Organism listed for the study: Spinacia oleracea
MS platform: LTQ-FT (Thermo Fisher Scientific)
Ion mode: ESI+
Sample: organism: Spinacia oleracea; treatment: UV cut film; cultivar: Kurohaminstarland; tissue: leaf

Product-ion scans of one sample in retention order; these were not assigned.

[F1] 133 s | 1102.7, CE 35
1084.4, 26
1074.2, 2
1044.4, 33
1043.6, 5
989.5, 7
971.3, 5
893.4, 9
892.4, 8
876.3, 3
874.6, 4
835.5, 6
834.2, 3
746.4, 6
731.4, 2
666.2, 100
665.2, 69
648.3, 22
647.3, 14
638.2, 2
633.3, 3
632.4, 3
608.2, 7
607.3, 10
599.4, 4
598.5, 6
514.1, 5
505.2, 4
504.1, 4
487.4, 4
486.3, 15
485.3, 10
457.3, 3
392.3, 3
391.3, 3
372.4, 5
339.0, 8

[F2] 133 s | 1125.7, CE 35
1108.6, 3
1107.6, 28
1106.6, 9
1097.6, 3
1068.7, 5
1067.6, 100
1066.7, 49
1065.4, 2
1039.6, 7
1038.6, 3
996.5, 8
995.4, 4
865.4, 3
864.4, 3

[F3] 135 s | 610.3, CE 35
592.3, 3
578.3, 6
577.2, 18
449.3, 23
448.2, 100
437.1, 2
436.1, 13
434.3, 2
398.2, 19
397.2, 78
369.2, 2
368.1, 9
366.2, 3
365.2, 11
348.2, 2
336.1, 3
236.1, 7
224.3, 2
195.1, 14
192.2, 2
174.1, 2

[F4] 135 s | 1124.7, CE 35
1106.6, 27
1105.5, 10
1096.6, 4
1067.5, 7
1066.5, 100
1065.5, 44
1062.7, 2
1038.5, 6
1037.6, 3
995.5, 8
994.5, 5
949.5, 3
864.5, 3
863.4, 2

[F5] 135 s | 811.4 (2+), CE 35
1359.4, 2
1223.6, 3
1222.5, 9
1221.4, 8
1166.7, 2
1165.5, 21
1164.4, 17
1067.5, 2
1066.5, 7
1065.4, 8
994.3, 4
793.8, 3
793.1, 4
789.0, 4
788.2, 14
737.9, 4
737.3, 22
736.6, 100
727.7, 5
723.1, 12
722.3, 13
681.4, 4
680.4, 63
679.8, 29
671.4, 4
666.9, 6
666.1, 22
421.4, 2
308.4, 3

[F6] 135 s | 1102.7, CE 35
1084.5, 37
1074.2, 4
1044.3, 29
989.5, 4
971.4, 8
893.4, 9
892.5, 15
876.5, 2
874.4, 4
860.3, 5
835.7, 4
746.5, 3
745.6, 6
730.5, 3
666.3, 100
665.1, 67
648.3, 36
647.2, 19
637.4, 4
632.1, 2
608.3, 9
607.3, 8
599.1, 6
537.4, 3
515.3, 6
514.4, 2
505.5, 4
504.3, 5
487.3, 7
486.3, 20
485.2, 20
373.3, 3
372.3, 2
357.4, 4
339.3, 8
338.7, 4

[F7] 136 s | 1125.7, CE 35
1107.7, 28
1107.0, 10
1097.5, 4
1068.7, 8
1067.6, 100
1066.8, 29
1065.9, 5
1063.7, 2
1039.6, 6
996.5, 8
995.5, 3
865.5, 3

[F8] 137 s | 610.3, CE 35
592.3, 3
578.2, 7
577.2, 18
449.3, 26
448.2, 100
437.2, 2
436.1, 13
434.2, 3
398.2, 23
397.2, 83
380.3, 2
369.2, 3
368.1, 9
366.2, 5
365.2, 11
348.2, 3
336.2, 2
236.1, 7
224.3, 2
195.1, 16
174.3, 2

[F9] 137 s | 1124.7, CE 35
1107.6, 2
1106.5, 26
1105.5, 8
1096.6, 3
1067.6, 6
1066.5, 100
1065.6, 44
1038.6, 6
1037.6, 2
995.6, 9
994.6, 4
864.4, 3
863.4, 2

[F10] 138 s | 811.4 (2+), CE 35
1358.7, 3
1223.5, 4
1222.5, 13
1221.4, 14
1166.4, 7
1165.5, 23
1164.4, 32
1136.5, 2
1066.5, 10
1065.4, 13
995.4, 3
994.4, 7
794.0, 7
793.1, 10
789.0, 5
788.1, 24
780.4, 3
737.0, 87
736.3, 82
728.0, 9
727.3, 3
723.0, 18
722.4, 12
681.0, 17
680.0, 100
666.9, 6
666.1, 31
657.6, 2
611.5, 2
555.2, 2
538.2, 2
533.3, 2
456.2, 3
439.2, 3
421.3, 2
308.2, 4

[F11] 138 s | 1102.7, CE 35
1084.6, 33
1083.7, 4
1074.2, 3
1044.5, 24
1043.6, 3
989.5, 5
971.4, 6
893.4, 9
892.3, 5
835.3, 7
746.5, 3
666.9, 2
666.3, 100
665.2, 64
648.3, 28
647.2, 18
633.3, 3
608.3, 15
607.2, 6
598.3, 2
580.1, 2
537.0, 2
536.3, 3
505.2, 6
504.1, 5
487.2, 11
486.2, 26
485.2, 10
392.2, 4
391.5, 5
372.2, 4
357.3, 3
340.1, 4
339.0, 4
311.2, 3

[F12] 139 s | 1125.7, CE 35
1108.6, 2
1107.5, 44
1097.6, 5
1079.5, 2
1068.6, 9
1067.6, 100
1067.0, 54
1065.9, 6
1063.7, 3
1039.6, 9
996.5, 11
995.4, 3
950.6, 2
900.5, 2
865.3, 2
864.4, 3

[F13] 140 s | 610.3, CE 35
592.1, 2
591.2, 2
578.2, 7
577.2, 17
449.2, 24
448.1, 100
437.2, 4
436.1, 13
434.1, 3
404.2, 3
398.3, 22
397.2, 86
380.1, 2
369.1, 2
368.2, 10
366.2, 5
365.2, 12
348.2, 2
336.2, 2
236.1, 8
224.1, 3
195.1, 18
174.2, 3

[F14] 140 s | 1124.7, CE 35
1107.6, 2
1106.5, 26
1105.6, 13
1096.7, 4
1095.7, 2
1067.6, 6
1066.5, 100
1065.5, 60
1062.7, 2
1038.6, 6
1037.5, 4
995.5, 8
994.6, 5
949.6, 2
864.4, 4
863.4, 3

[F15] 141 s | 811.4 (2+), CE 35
1223.6, 4
1222.5, 14
1221.4, 11
1166.5, 7
1165.4, 22
1164.4, 24
1066.4, 10
1065.4, 11
995.4, 3
994.4, 5
794.4, 3
793.8, 5
793.1, 8
788.6, 13
787.8, 12
780.5, 2
737.0, 100
736.3, 54
728.0, 7
723.4, 5
722.6, 24
681.4, 3
680.4, 67
679.8, 36
671.3, 3
666.9, 6
666.0, 30
657.5, 3
538.4, 2
456.2, 3
439.2, 2
308.2, 5

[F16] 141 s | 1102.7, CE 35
1084.5, 36
1044.4, 34
989.4, 8
971.8, 5
971.2, 3
893.3, 10
892.4, 15
875.2, 4
835.1, 4
746.3, 4
712.4, 3
666.2, 100
665.2, 74
648.3, 29
647.3, 27
638.4, 3
633.2, 8
608.2, 10
607.3, 11
604.5, 3
600.4, 3
599.4, 3
536.8, 5
515.4, 4
514.5, 5
505.2, 3
504.4, 5
487.2, 7
486.2, 24
485.2, 20
392.4, 4
391.6, 4
372.4, 4
357.1, 3
340.1, 4
339.2, 6

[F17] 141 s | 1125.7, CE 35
1108.7, 2
1107.6, 27
1106.7, 5
1097.5, 3
1068.6, 7
1067.6, 100
1066.7, 32
1065.9, 4
1039.5, 5
1038.5, 3
996.5, 8
995.5, 4
950.5, 2
865.4, 3

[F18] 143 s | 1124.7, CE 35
1107.6, 2
1106.6, 26
1105.7, 7
1096.6, 4
1067.5, 7
1066.5, 100
1065.7, 34
1038.6, 6
1037.7, 2
995.5, 9
994.5, 3
899.5, 2
864.4, 4
863.5, 2

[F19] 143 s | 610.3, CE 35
592.2, 3
591.2, 2
578.3, 8
577.2, 18
449.2, 21
448.2, 100
437.1, 2
436.1, 14
434.2, 2
398.2, 17
397.2, 77
369.2, 2
368.2, 9
366.2, 5
365.2, 10
336.2, 2
236.2, 8
224.1, 3
195.1, 16
174.2, 3

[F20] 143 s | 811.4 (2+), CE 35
1358.5, 2
1223.5, 2
1222.4, 9
1221.4, 10
1166.5, 4
1165.4, 16
1164.5, 17
1067.5, 2
1066.4, 8
1065.4, 9
995.4, 4
994.4, 6
793.6, 10
792.7, 2
788.9, 4
788.1, 14
737.4, 24
736.5, 100
728.4, 3
727.7, 7
723.0, 12
722.3, 9
681.6, 3
680.8, 12
680.0, 70
671.4, 4
666.9, 5
666.1, 24
456.2, 2
308.2, 3

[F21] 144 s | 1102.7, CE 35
1084.6, 33
1044.4, 32
989.6, 6
971.1, 11
893.4, 14
892.3, 7
874.6, 4
860.2, 5
835.3, 5
833.6, 3
746.4, 2
666.3, 100
665.2, 77
648.3, 27
647.2, 27
637.2, 3
633.4, 2
620.2, 4
608.3, 13
607.3, 4
579.3, 2
537.0, 2
515.4, 3
514.3, 4
504.2, 4
487.1, 10
486.2, 16
485.2, 17
392.3, 2
339.3, 8

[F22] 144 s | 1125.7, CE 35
1107.7, 28
1107.0, 8
1097.5, 3
1068.6, 6
1067.6, 100
1066.8, 25
1066.0, 6
1039.6, 7
996.6, 9
995.7, 4
950.5, 3
865.5, 3
864.3, 2

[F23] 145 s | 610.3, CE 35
592.2, 3
578.2, 7
577.2, 18
449.2, 20
448.2, 100
437.1, 2
436.1, 12
434.2, 3
398.2, 19
397.2, 78
368.2, 10
366.2, 4
365.2, 12
336.1, 2
236.1, 7
224.2, 3
195.1, 16
192.1, 2
174.1, 3

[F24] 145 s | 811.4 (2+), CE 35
1223.5, 3
1222.5, 8
1221.6, 9
1166.6, 5
1165.5, 17
1164.4, 19
1066.5, 6
1065.4, 11
995.4, 2
994.4, 5
794.1, 4
793.3, 6
792.6, 2
788.9, 4
788.0, 15
737.4, 18
736.5, 100
728.5, 3
727.6, 5
723.6, 3
722.6, 18
680.5, 42
679.8, 40
671.4, 3
667.0, 4
666.2, 24
538.3, 2
308.1, 3

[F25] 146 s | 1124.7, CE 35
1106.6, 27
1105.6, 20
1096.7, 3
1095.6, 2
1067.7, 5
1066.6, 100
1065.6, 86
1038.6, 6
1037.6, 5
995.6, 9
994.6, 7
949.6, 2
948.6, 2
864.5, 4
863.4, 4

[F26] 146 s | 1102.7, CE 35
1084.5, 39
1074.5, 3
1044.4, 36
989.5, 5
971.4, 4
893.3, 11
892.3, 14
891.1, 2
875.4, 2
874.2, 3
835.3, 3
817.5, 2
746.4, 2
745.6, 4
666.2, 100
665.2, 79
648.3, 30
647.1, 20
638.4, 3
633.2, 4
632.2, 4
608.3, 11
607.3, 13
599.4, 4
598.0, 2
515.1, 3
514.2, 4
505.3, 4
504.3, 5
487.2, 7
486.2, 25
485.3, 15
391.3, 5
372.2, 3
340.1, 5
339.1, 6

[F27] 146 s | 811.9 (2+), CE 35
1224.5, 4
1223.5, 11
1222.6, 9
1221.7, 5
1167.5, 5
1166.5, 21
1165.4, 17
1164.5, 9
1067.4, 7
1066.4, 9
1065.4, 5
996.4, 3
995.4, 4
994.5, 3
794.0, 13
788.9, 28
780.1, 2
738.4, 2
737.4, 100
736.7, 47
728.7, 8
727.9, 5
723.5, 19
722.7, 11
681.0, 68
680.2, 41
671.9, 2
666.9, 24
666.2, 14
308.2, 4

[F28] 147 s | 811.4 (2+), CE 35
1223.6, 4
1222.5, 8
1221.5, 7
1166.6, 5
1165.5, 17
1164.4, 16
1066.5, 8
1065.3, 8
995.5, 4
994.4, 5
793.8, 4
793.2, 7
788.5, 16
787.8, 2
737.5, 21
736.7, 100
728.5, 4
727.6, 3
723.3, 6
722.6, 21
681.0, 19
680.1, 64
672.1, 3
666.6, 19
665.9, 13
456.3, 2
439.2, 3
308.3, 4

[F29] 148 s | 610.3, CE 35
592.2, 3
591.3, 3
578.3, 6
577.2, 21
449.2, 24
448.2, 100
437.3, 3
436.2, 12
434.2, 3
404.2, 2
398.3, 19
397.2, 85
369.2, 2
368.2, 10
366.2, 5
365.2, 12
348.3, 3
336.3, 2
236.2, 9
224.2, 3
195.1, 15
174.1, 3

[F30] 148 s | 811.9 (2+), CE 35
1224.5, 3
1223.5, 10
1222.5, 15
1221.5, 8
1167.5, 4
1166.5, 18
1165.5, 27
1164.5, 15
1067.4, 9
1066.4, 14
1065.3, 7
996.4, 3
995.3, 6
994.3, 5
794.6, 4
793.6, 14
788.8, 24
788.0, 5
780.4, 3
738.4, 3
737.5, 87
736.7, 100
728.5, 8
727.7, 3
723.9, 8
723.0, 27
681.0, 56
680.2, 77
667.3, 5
666.5, 31
665.9, 7
658.1, 3
538.3, 2
439.2, 2
308.2, 5
290.3, 2

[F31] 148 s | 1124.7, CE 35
1106.6, 24
1105.7, 11
1096.6, 3
1067.6, 5
1066.5, 100
1065.5, 44
1062.8, 2
1038.6, 5
995.5, 8
994.5, 4
864.5, 3
863.5, 2

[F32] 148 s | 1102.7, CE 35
1084.6, 32
1083.8, 9
1044.5, 21
1043.9, 12
989.4, 4
971.4, 7
893.3, 10
892.4, 9
891.2, 3
874.6, 3
860.2, 4
746.3, 4
745.4, 3
730.3, 3
713.5, 3
666.2, 100
665.3, 93
648.3, 25
647.3, 21
633.3, 5
632.2, 3
619.3, 3
608.4, 9
607.2, 10
537.3, 4
505.3, 4
504.3, 6
487.2, 6
486.2, 23
485.3, 24
391.2, 3
372.2, 2
358.1, 3
357.1, 3
340.3, 5
339.3, 10

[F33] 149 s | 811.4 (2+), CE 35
1223.5, 4
1222.5, 11
1221.5, 11
1166.4, 5
1165.4, 18
1164.4, 14
1137.5, 2
1066.3, 6
1065.4, 8
995.5, 2
994.4, 5
793.4, 10
789.0, 5
788.1, 18
780.4, 3
737.5, 25
736.6, 100
728.5, 4
727.6, 5
723.0, 14
722.3, 5
681.0, 16
680.1, 79
667.0, 6
666.1, 26
308.2, 5

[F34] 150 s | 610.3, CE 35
592.2, 4
578.3, 8
577.2, 18
449.2, 26
448.2, 100
437.2, 4
436.2, 13
434.2, 3
413.4, 2
398.2, 19
397.2, 76
368.1, 10
366.3, 4
365.2, 11
236.2, 9
224.3, 3
195.2, 15
174.2, 3

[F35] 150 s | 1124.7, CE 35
1107.7, 3
1106.6, 23
1096.7, 5
1067.6, 9
1066.5, 100
1065.4, 11
1038.6, 5
995.6, 6
864.5, 4

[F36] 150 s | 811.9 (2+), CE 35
1223.4, 5
1222.4, 9
1221.4, 4
1167.4, 3
1166.4, 8
1165.4, 19
1164.5, 9
1067.3, 3
1066.4, 8
1065.4, 3
995.4, 4
793.8, 11
788.6, 19
738.0, 9
736.9, 100
728.2, 6
723.5, 9
722.8, 9
681.0, 24
680.3, 49
667.0, 9
666.2, 15
308.2, 2

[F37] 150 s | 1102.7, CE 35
1084.5, 29
1044.4, 34
1043.3, 2
989.4, 4
971.7, 4
970.7, 4
893.4, 8
892.3, 8
876.3, 2
875.3, 4
860.2, 7
835.2, 6
834.2, 5
666.2, 100
665.3, 83
648.2, 32
647.4, 24
632.1, 2
620.3, 2
608.3, 13
607.3, 8
599.3, 2
598.4, 4
536.2, 4
515.0, 3
514.1, 3
505.3, 5
504.2, 7
487.3, 6
486.3, 25
485.3, 17
438.6, 3
391.2, 3
372.2, 3
339.2, 6

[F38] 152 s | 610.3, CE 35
592.2, 3
578.2, 6
577.2, 21
449.2, 25
448.2, 100
437.2, 3
436.1, 14
434.2, 3
398.2, 24
397.2, 77
368.1, 10
366.2, 4
365.2, 12
236.1, 7
224.2, 2
195.1, 16
174.1, 4

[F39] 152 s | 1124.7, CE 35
1106.6, 24
1105.7, 8
1096.6, 3
1067.6, 6
1066.6, 100
1065.6, 31
1038.6, 6
1037.7, 2
995.5, 9
994.4, 3
949.5, 2
864.4, 4

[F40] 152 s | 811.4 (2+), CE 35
1223.6, 3
1222.6, 13
1221.6, 8
1166.4, 7
1165.4, 24
1164.4, 9
1067.6, 3
1066.6, 10
1065.3, 7
1038.4, 2
995.5, 3
793.6, 12
788.4, 21
779.6, 2
737.9, 4
737.0, 100
736.3, 16
728.0, 6
722.9, 17
680.9, 25
680.2, 58
671.7, 3
666.9, 4
666.1, 25
629.5, 2
555.2, 2
439.2, 4
308.3, 3
